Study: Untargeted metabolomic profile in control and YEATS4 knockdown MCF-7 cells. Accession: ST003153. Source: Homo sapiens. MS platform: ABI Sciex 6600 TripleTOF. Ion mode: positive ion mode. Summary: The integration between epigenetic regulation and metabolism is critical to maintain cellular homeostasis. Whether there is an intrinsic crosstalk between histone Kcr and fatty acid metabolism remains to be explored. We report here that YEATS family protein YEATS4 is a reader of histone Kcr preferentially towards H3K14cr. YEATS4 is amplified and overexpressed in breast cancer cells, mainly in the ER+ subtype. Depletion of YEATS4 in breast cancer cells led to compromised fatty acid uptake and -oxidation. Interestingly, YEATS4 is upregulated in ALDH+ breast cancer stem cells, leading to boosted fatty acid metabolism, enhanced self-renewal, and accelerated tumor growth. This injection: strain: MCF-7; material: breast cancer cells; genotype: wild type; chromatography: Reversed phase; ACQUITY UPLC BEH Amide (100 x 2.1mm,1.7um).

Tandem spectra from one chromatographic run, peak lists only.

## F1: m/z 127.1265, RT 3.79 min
strong (>30%): 43.0296 85.0797 68.0499 41.0398 44.0525
medium (5-30%): 65.0816 41.9050 53.0407 58.0588 67.0163 69.0693 81.0517 101.1102 110.0778 45.9845 46.9405 48.0387 53.9979

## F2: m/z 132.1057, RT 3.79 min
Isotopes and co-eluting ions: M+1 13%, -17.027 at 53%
strong (>30%): 41.0389 62.9319 44.0487 74.0680 86.0065 88.0451 102.9000 42.0388 43.0582 43.9378 44.9581 45.0713 50.9321 54.0227 54.8949 56.9642 57.9860 58.9995

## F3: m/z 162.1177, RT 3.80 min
strong (>30%): 134.0747 56.0525 61.9314 107.0656 117.0455 135.0594
medium (5-30%): 41.9942 43.0195 43.9574 48.0270 57.0353 58.0652 59.9435 60.0774 67.0221 74.0256 78.0163 80.0552

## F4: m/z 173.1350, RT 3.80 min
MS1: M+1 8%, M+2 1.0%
strong (>30%): 86.0991 69.0716 42.0343 59.0611
medium (5-30%): 127.1275 44.0497 41.0398 73.0663
weak (<5%): 45.0354 55.0543 71.0597 97.0660 56.0504 58.0673 110.1014 118.0679 173.1312 43.0555

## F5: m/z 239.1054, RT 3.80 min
strong (>30%): 98.9792
medium (5-30%): 86.0991 69.0751 71.0632 126.0554 127.1259 138.0582 152.0746
weak (<5%): 54.9834 56.9664 59.0611 60.0426 78.0696 93.0976 96.9913 111.0042 116.9862 135.0561

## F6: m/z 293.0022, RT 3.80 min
strong (>30%): 98.9764 135.0072 236.2842
medium (5-30%): 48.0027 59.0622 67.9688 68.0801 90.1236 111.0131 146.1236 149.0294 150.9899 151.8078 156.0622 157.0417 160.9508 171.9405 181.8385

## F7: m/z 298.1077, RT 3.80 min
strong (>30%): 98.9764 256.9753 136.0608
medium (5-30%): 74.9329 154.9389 238.0047 49.0000 54.9855 191.9921 209.9972 214.9588 250.7638 274.9716 56.9494 81.9996 89.0078 102.0181 102.8858

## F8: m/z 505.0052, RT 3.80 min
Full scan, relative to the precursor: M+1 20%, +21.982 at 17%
strong (>30%): 444.9811 354.9484 384.9659 256.9685 462.9947
medium (5-30%): 59.0643 98.9820 172.1156 312.9281 372.9533 402.9764 414.9583 41.0344 48.9636 130.1560 133.8876 143.0935 153.9730

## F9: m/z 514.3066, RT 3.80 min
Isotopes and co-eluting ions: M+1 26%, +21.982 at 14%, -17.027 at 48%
strong (>30%): 155.0841 72.0810 268.1859 294.1672 339.2526 367.2432 56.9664 68.9456 124.1597 153.9643 178.2050 186.9010 194.7751 197.8528 206.8363 213.1555 220.2451 240.1865

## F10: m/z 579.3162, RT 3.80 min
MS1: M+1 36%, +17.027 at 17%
strong (>30%): 337.2779 155.0124 458.9996 47.0513 50.0682 53.9039 94.0438 102.0237 138.1755 147.9385 161.8757 188.8234 223.0509 243.3068 246.2377 247.1427 260.1480 274.8737

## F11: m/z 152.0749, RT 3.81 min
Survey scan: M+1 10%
strong (>30%): 107.0773
medium (5-30%): 135.0349 106.0719 110.0394 134.0698 92.0510
weak (<5%): 68.9852 80.0502 81.0606 87.9752 90.0396 108.0626 143.1187 45.9273 46.0579 50.0285 52.0789 53.9803

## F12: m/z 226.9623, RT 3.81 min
strong (>30%): 70.0680 114.0949
medium (5-30%): 84.0819 72.0821 112.0818 89.1059 157.1385 58.0673 84.9942 98.0947 103.0127 112.9225 125.0979 154.9406 155.0526 168.1452 43.0057 44.0487

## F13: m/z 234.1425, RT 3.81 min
strong (>30%): 155.0736 111.0472 191.1635 83.0529 102.9699 123.0565 173.0887
medium (5-30%): 45.0326 68.0337 84.0420 101.0636 118.0740 120.0753 127.0799 131.0779 41.0425 70.0657 74.8927

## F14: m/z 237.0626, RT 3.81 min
strong (>30%): 84.0458 125.0743 126.0254
medium (5-30%): 108.0480 56.0504 59.0503 83.0157 107.0671 123.0425 137.0676 62.0088 76.9314 93.1031 95.1140 112.0520 113.9583 117.8771 120.0799

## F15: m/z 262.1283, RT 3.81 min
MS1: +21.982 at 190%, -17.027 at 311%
strong (>30%): 98.0711 119.0488 46.0655 87.0497 98.9792 102.9713 110.0748 123.0472 142.0347 147.0510 170.0330 241.9190 262.1307
medium (5-30%): 56.0778 74.9122 80.0540 93.0692 95.0523

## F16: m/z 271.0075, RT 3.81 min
strong (>30%): 128.9882 152.0763 100.9915
medium (5-30%): 150.0605 56.9674 134.0633 176.1006 198.9831 219.0870 122.0670 149.0774 173.0794 74.0982 98.9792 123.0410 124.0829 138.9613 163.0957

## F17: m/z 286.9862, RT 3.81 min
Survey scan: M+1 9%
strong (>30%): 154.9354 214.9629 198.9673 196.9504
medium (5-30%): 172.9519 98.9792 128.9930 59.0589 100.9958 112.9285 136.0641 226.9592 232.9798 42.0325 62.9954 71.8890 95.9216 116.8813

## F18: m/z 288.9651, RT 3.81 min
strong (>30%): 154.9389 196.9425 112.0520 131.0329 146.9249 198.9851 59.0665 76.0428 100.9929 109.0627 128.0577 129.9925 167.1063 182.9793 183.9692 208.9761 214.9588 226.9613

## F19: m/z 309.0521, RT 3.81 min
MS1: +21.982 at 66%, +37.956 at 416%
strong (>30%): 59.0611
medium (5-30%): 123.0160 170.0696 203.9641 40.9615 42.0325 43.0167 48.9489 56.0557 98.9792 124.0876 138.0202 143.0145 152.9180 154.9109 159.8189 177.0101 181.8120

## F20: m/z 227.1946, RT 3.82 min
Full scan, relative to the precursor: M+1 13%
strong (>30%): 70.0680 112.0804 84.0871 114.1009 154.9337 157.1421
medium (5-30%): 72.0822 85.0007 98.0976 56.8996 96.0882 103.0213 108.0466 110.0778 112.9285 113.0645 123.1049 143.1255

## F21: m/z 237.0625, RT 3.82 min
strong (>30%): 125.0743 84.0459
medium (5-30%): 56.0515 126.0255 43.0223 73.0771 80.0527 81.0770 82.0149 87.8712 87.9845 107.0686 108.0466 109.9304 113.0032 114.0424 119.0519 123.0472

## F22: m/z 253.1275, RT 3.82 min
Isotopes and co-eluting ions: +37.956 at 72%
strong (>30%): 120.0846 128.9898 100.9930 60.0502 56.9653 101.9968 129.9893
medium (5-30%): 98.0976 99.0296 125.0743 166.0941 44.9450 57.9753 71.0490 91.8961 93.0990 95.0907 96.0841

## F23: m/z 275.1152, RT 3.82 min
strong (>30%): 70.0657 98.9778 116.0729
medium (5-30%): 61.0102 104.0595 124.0454 156.9537 163.9656 87.8672 98.0600 104.9848 109.0774 112.9270 132.9883 140.9948 155.0334 184.9465 185.2371

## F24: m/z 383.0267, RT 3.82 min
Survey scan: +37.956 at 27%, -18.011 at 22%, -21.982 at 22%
strong (>30%): 250.9798 323.0045 182.0831 210.0319 220.9653 292.9874 301.0161
medium (5-30%): 56.9918 72.0822 98.9792 112.0595 135.0039 153.1302 170.1944 184.9465 230.9101 255.8164 280.7038

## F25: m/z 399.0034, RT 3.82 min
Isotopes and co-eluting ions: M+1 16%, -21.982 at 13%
strong (>30%): 266.9583 316.9936 338.9758 244.9714 308.9705 226.9614 256.9799 340.9218
medium (5-30%): 194.9360 238.9554 254.9450 356.9769 70.0669 71.0893 184.9579 198.9654 236.9479 238.0091

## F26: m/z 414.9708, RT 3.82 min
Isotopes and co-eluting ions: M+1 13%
strong (>30%): 256.9776 266.9652 270.9201 308.9730
medium (5-30%): 42.0307 83.0247 100.1066 136.0641 194.9301 209.0920 226.9530 230.9422 250.9308 257.1917 262.9710 274.8901 280.9912 282.9404

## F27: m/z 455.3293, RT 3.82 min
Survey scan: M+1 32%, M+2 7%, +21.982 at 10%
strong (>30%): 294.2879
medium (5-30%): 134.0520 95.0866 173.0647 191.0742 256.9753 265.2710 322.2901 455.3248 67.0566 70.0304 74.0245 88.0452 93.0434 112.0565 127.0499 135.1232 137.1367

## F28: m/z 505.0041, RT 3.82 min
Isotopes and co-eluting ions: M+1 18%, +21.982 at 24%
strong (>30%): 444.9842 384.9578 372.9534 354.9485
medium (5-30%): 294.2879 402.9597 414.9756 79.9811 195.0106 227.9746 296.1786 312.9431 320.7404 326.9085 342.9332 348.9793 356.9317 374.6897

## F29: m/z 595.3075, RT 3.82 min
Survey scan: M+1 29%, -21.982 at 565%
strong (>30%): 595.3096
medium (5-30%): 384.9495 415.2362 475.0013 89.8690 99.0184 253.2335 265.0239 283.0350 313.2639 353.8373 354.9432 371.3078 414.1658 433.2780 436.9130 443.3286 444.9546

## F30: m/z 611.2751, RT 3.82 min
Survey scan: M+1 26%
strong (>30%): 356.0826 355.0888
medium (5-30%): 221.0970 222.0970 282.0688 595.3233 78.0672 83.0721 121.1202 268.0088 281.0571 283.0255 327.9690 353.7606 360.1730 362.7809 372.0962 375.1523

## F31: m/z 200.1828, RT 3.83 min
strong (>30%): 98.9792 154.0481 119.0780 118.0695
medium (5-30%): 91.0573
weak (<5%): 54.9897 71.9534 116.9908 137.0199 77.0412 141.0132 56.9664 103.0584 104.0523 113.0211 129.0600

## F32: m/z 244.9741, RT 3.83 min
strong (>30%): 113.0570 112.0551 98.9792 142.0347 102.9714 154.0463 102.0408
medium (5-30%): 85.0124 119.0795 154.9389 80.0490 82.0314 114.0394 116.0760 118.0741 44.0516 70.0692 91.0546

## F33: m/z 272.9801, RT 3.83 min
strong (>30%): 85.0162 113.0585 142.0347 200.9865 75.0229 79.8705 80.0527 102.0408 106.0661 111.9435 112.9226 130.9830 147.0732 152.0712 154.9389 159.1108 163.0598 165.1518

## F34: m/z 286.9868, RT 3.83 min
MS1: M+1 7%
strong (>30%): 154.9372 214.9609 198.9634
medium (5-30%): 196.9525 172.9501 112.9255 98.9750 226.9657 232.9756
weak (<5%): 123.0691 135.0251 136.0707 161.9473 165.0615 169.9433 182.0547 187.0548 206.9839

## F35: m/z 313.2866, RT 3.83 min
strong (>30%): 199.9836 45.0458 91.0546 198.9773 214.9630 50.9482 95.0880 98.9750 103.0669 110.8503 122.0003 137.0446 147.9608 154.9319 168.9682 192.1207 194.9301 195.0656

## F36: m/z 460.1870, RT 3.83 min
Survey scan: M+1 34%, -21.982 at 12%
strong (>30%): 110.0734 156.0834 104.0523 214.9609 369.9874 460.1808 198.9594 226.9678 236.9479 256.9618 259.0341 285.1123 286.9901 287.1330 308.9508 338.9551 339.9805 350.9880

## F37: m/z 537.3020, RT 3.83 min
strong (>30%): 282.0617 281.0571 416.0528 147.0732 415.0529 504.1473
medium (5-30%): 79.8843 148.0685 155.0159 222.0907 223.0698 244.9428 257.2615 313.2962 337.9132 341.0152 342.0203 345.9771

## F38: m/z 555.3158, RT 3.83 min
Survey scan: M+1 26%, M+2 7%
strong (>30%): 155.0124 313.2838 393.2465
medium (5-30%): 95.0921 239.2466 401.3082 537.4173 57.0746 70.0727 71.0869 81.0656 97.1021 98.9904 109.0305 179.0954 268.2688 282.0428 284.0905

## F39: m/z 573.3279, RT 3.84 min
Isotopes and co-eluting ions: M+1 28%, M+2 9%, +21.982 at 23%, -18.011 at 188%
strong (>30%): 313.2863
medium (5-30%): 393.2493 155.0159 239.2401 311.2623 335.0877 401.3166 452.9827 133.0094 158.8858 249.1618 312.2722 314.3070 317.0787 344.9662 394.9372 410.7238 420.3782

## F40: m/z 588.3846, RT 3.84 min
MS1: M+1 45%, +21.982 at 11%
strong (>30%): 311.2697
medium (5-30%): 313.2788 155.0142 216.1060 219.2119 220.1638 237.2357 303.1412 304.1330 372.2996 466.9557 535.2920 553.3545 102.0223 234.1225 240.2084 245.0528 253.9452

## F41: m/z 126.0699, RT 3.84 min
strong (>30%): 81.0529 44.0413 66.0339 83.0656 85.0045 109.0407 113.0046 41.0092 41.9287 42.0352 42.9624 45.9282 53.0560 54.0381 55.0584 55.9915 57.9036 59.0449

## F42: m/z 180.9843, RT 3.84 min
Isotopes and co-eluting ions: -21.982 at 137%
strong (>30%): 98.9778
medium (5-30%): 54.9855
weak (<5%): 71.9533 116.9892

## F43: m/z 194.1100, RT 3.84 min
strong (>30%): 98.9792
medium (5-30%): 54.9855 71.9545
weak (<5%): 96.9982 116.9907 59.0481 70.0703 44.0543 56.9663 71.0383 84.0793 86.0625 93.0596 98.0599 107.0496 109.0568 110.0836 116.0729

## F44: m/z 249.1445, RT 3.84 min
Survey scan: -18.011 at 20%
strong (>30%): 98.9736 107.0482 103.0597
medium (5-30%): 43.0287 72.0344 78.0150 97.0660 101.0649 120.0830 128.9929 131.0441 158.9370 171.0993 207.1294 155.8165 156.9025 157.0769 159.1692

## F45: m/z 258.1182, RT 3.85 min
strong (>30%): 126.0664 98.9764
weak (<5%): 85.0304 155.0281 54.9865 109.0436 137.0724 157.0205 186.0297 74.9949 86.0925 99.9828 100.1009 104.1125 112.9300 116.0017 116.9877 125.0648

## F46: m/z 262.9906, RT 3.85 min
strong (>30%): 98.9792 104.9934 101.0127 120.0907 126.0696 217.0614 232.0882 70.0680 83.0016 84.0471 99.9800 109.0392 115.0230 143.0447 147.9590 152.0763 154.9318 157.0962

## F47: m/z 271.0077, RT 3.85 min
strong (>30%): 128.9881 152.0711 100.9957 176.1025 134.0633
medium (5-30%): 150.0622 198.9851 56.9674 219.0828 98.9778 149.0757 122.0623 123.0690 163.0867 175.0950 253.0657
weak (<5%): 58.9974 67.9827

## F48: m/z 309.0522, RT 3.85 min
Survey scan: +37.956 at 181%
strong (>30%): 59.0622 40.9615 128.9849
medium (5-30%): 152.0746 247.1161 42.0361 70.0586 80.0288 98.9792 100.9971 122.0856 137.0478 143.0044 150.0639 154.9546 170.0714 176.0931 186.1026

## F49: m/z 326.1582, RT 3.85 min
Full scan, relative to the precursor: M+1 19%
strong (>30%): 194.1087
weak (<5%): 140.1516 42.9651 45.0326 59.0600 70.0645 123.8998 124.0563 136.0641 137.0971 143.0178 149.0602 150.9829 164.1059 194.9281 195.0949 196.9898 198.9692

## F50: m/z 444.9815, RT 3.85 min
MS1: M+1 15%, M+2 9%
strong (>30%): 312.9330 194.1107 384.9603
medium (5-30%): 354.9509 54.0464 70.0656 105.0567 137.0955 142.0514 147.0492 170.0110 227.7962 266.2216 270.9061 278.7504 282.9024 283.9719 286.9733

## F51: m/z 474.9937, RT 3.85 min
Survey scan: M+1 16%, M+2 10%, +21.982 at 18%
strong (>30%): 342.9434 384.9603 414.9668 354.9509 256.9752 270.9315 312.9330 314.9550 360.9627
medium (5-30%): 59.0611 64.8821 235.1599 243.0525 245.2573 248.2663 282.9237 298.9202 326.9388

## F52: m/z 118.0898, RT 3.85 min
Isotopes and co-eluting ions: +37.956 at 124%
strong (>30%): 58.0673
medium (5-30%): 59.0762 43.0370 91.0586 46.9000 48.9312 51.0174 52.9261 55.0564 57.0587 57.8983 58.9024 60.0644 72.0487 74.0607 76.9314 79.0637 90.9460

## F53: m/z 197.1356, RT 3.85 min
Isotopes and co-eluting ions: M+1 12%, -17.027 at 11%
strong (>30%): 151.1263 82.0658
medium (5-30%): 70.0668 125.0051 50.9522 55.0564 58.0673 65.0396 70.9625 84.0149 87.0143 124.0500 134.1007 137.1120 152.0711
weak (<5%): 41.9678 55.9211 67.0370

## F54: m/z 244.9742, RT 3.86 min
strong (>30%): 85.0291 86.0325 142.0346
medium (5-30%): 112.0520 113.0569 154.9353 102.9727 114.0363 80.0514 102.0393 112.9255 116.0744 198.9633 57.0374 60.0829 70.0703 83.0554 84.0548

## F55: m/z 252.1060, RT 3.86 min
strong (>30%): 100.9929 128.9897 56.9663
medium (5-30%): 99.0561 138.0961 82.0339 85.0317 111.9553 125.0727 134.0649 142.0413 206.0991 235.1470
weak (<5%): 43.0204 47.0532 60.0556 69.0740 81.0352

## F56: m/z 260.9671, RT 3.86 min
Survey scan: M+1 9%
strong (>30%): 98.9778 128.9881 56.9663 100.9943
medium (5-30%): 97.0605 99.9828 102.9656 121.1031 131.0489 138.0912 140.9897 146.0760 158.9424 190.9478 204.2230 217.1132 227.1074 243.1599

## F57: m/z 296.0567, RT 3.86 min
strong (>30%): 46.0664 98.9764 149.0293 183.0020 223.9774 250.9974
medium (5-30%): 87.0471 180.0690 193.9972 194.1401 255.2906 47.9929 197.1595 201.0123 202.2236 202.7616 205.0513 208.2149

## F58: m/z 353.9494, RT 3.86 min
strong (>30%): 59.0622 285.9172 340.9190
medium (5-30%): 182.0906 199.9815 341.9344 42.0343 62.9318 87.0457 135.0038 163.0813 174.2035 198.9831 203.1560 216.9620 220.0115 228.9261 271.9364

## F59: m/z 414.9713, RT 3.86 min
strong (>30%): 256.9707 270.9223
medium (5-30%): 282.9166 54.0826 60.0589 98.9792 140.8479 150.1242 167.8920 196.9287 198.9831 252.9762 276.3412 311.9393 325.0053 326.9591 338.9627 342.9408

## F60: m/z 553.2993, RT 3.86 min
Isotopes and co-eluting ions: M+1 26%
strong (>30%): 155.0228 311.2695 237.2269 317.0735 83.0887 137.9839 138.1639 149.1357 152.0468 162.0259 182.1703 194.9575 217.9962 266.1047 285.0267 357.7764 362.8395 391.2422

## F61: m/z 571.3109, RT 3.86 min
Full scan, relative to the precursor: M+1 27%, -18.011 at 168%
strong (>30%): 311.2670
medium (5-30%): 155.0158 237.2356 335.0901 450.9896 65.9803 98.9890 135.9624 157.8722 206.1072 247.9697 261.8508 264.2076 317.0760 331.0684 378.9398 391.2283 399.3003

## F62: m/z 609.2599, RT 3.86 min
strong (>30%): 311.2695 429.1803 92.8754 123.0503 170.8365 187.2297 209.9809 262.3217 325.8775 374.1456 384.2795 431.9507 437.1860 460.9315 484.9026 486.9410 488.9465 519.6891

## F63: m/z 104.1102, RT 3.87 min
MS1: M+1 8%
strong (>30%): 60.0818 58.0673
medium (5-30%): 44.0496 45.0354 104.1110 59.0719
weak (<5%): 43.0167 57.8918 59.9054 42.0343 54.9354 62.0929 64.9263 67.9039 69.9374 71.9998 80.9454 81.1098

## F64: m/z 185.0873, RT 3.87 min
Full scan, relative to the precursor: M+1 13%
strong (>30%): 102.9713
medium (5-30%): 84.0020 112.9254 58.0652 58.9812 60.0807 75.9484 83.0054
weak (<5%): 79.0549 101.0112 102.0166 108.0099 111.0101 112.0118 122.0235 126.0095 133.0838 120.9809

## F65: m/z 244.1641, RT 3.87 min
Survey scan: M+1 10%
strong (>30%): 85.0304 112.0535
medium (5-30%): 83.0515
weak (<5%): 101.0635 57.0353 144.1055 55.0542 60.0850 95.0235

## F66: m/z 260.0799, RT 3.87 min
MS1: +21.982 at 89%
strong (>30%): 98.9777
medium (5-30%): 85.0304
weak (<5%): 112.0549 84.0458 157.0433 129.0918 47.9219 55.0595 55.9515 56.9695 59.0643 69.0354 70.0691 71.0596 74.0002 76.0243 83.0054 95.0235

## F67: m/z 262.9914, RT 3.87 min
strong (>30%): 98.9749 245.0921 104.9948 116.0759 120.0845 136.0689 232.0817
medium (5-30%): 70.0656 78.9799 82.9875 101.0126 101.9499 102.9527 111.0056 114.1293 116.9907 122.1539 127.0244

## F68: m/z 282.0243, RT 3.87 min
strong (>30%): 98.9763 150.9725 223.9773 240.9951 136.0607 168.9826
medium (5-30%): 51.0214 81.0719 82.9056 85.0330 87.0418 99.0826 100.0601 106.8534 117.0621 149.0979 152.0572 153.0500

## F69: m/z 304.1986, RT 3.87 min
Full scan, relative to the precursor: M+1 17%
strong (>30%): 86.1003 74.0607 191.1070 111.1256 113.0614 142.1250 187.1546
medium (5-30%): 69.0179 98.9819 133.1049 140.1366 154.0496 155.0560 173.0996 200.9405 204.0121 268.9918 275.9464

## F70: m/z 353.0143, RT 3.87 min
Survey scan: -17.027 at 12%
strong (>30%): 198.9830 98.9777 256.9728 220.9693 271.0055 292.9871
medium (5-30%): 135.0070 216.9971 41.0632 53.0335 59.0632 69.1031 162.1117 172.0878 182.0242 182.9697 194.9417 210.9860

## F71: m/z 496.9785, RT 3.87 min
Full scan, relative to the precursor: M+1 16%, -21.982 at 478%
strong (>30%): 256.9706 414.9580 155.0228 312.2669 395.9904 51.9511 68.9175 88.0437 89.0435 216.8729 216.9971 223.8616 302.2509 319.2191 338.8435 338.9781 376.9479 377.0707

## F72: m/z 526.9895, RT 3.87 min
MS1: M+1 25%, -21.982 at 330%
strong (>30%): 308.9752 466.9886 312.9403 394.9591 436.9684 111.9449 118.8985 178.9598 201.2315 226.7749 236.9412 285.2141 293.2951 302.0505 302.3266 340.2238 376.9342 384.9546

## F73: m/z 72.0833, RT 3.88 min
strong (>30%): 72.0845 42.0188 56.7417 57.9538 63.0623 64.1214 43.0407 43.9779 45.0345 50.9572 53.0714 54.0009 54.9240 55.9631 57.8523 58.4997 58.6072 59.3379

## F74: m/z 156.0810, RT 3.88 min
strong (>30%): 83.0618 110.0762 118.0678
medium (5-30%): 56.9663 58.0695 72.9389 82.0517 86.1003 91.0559 93.0515 97.0770 119.0748 46.0283 60.9520 67.0450 74.0788 81.0529 85.0498
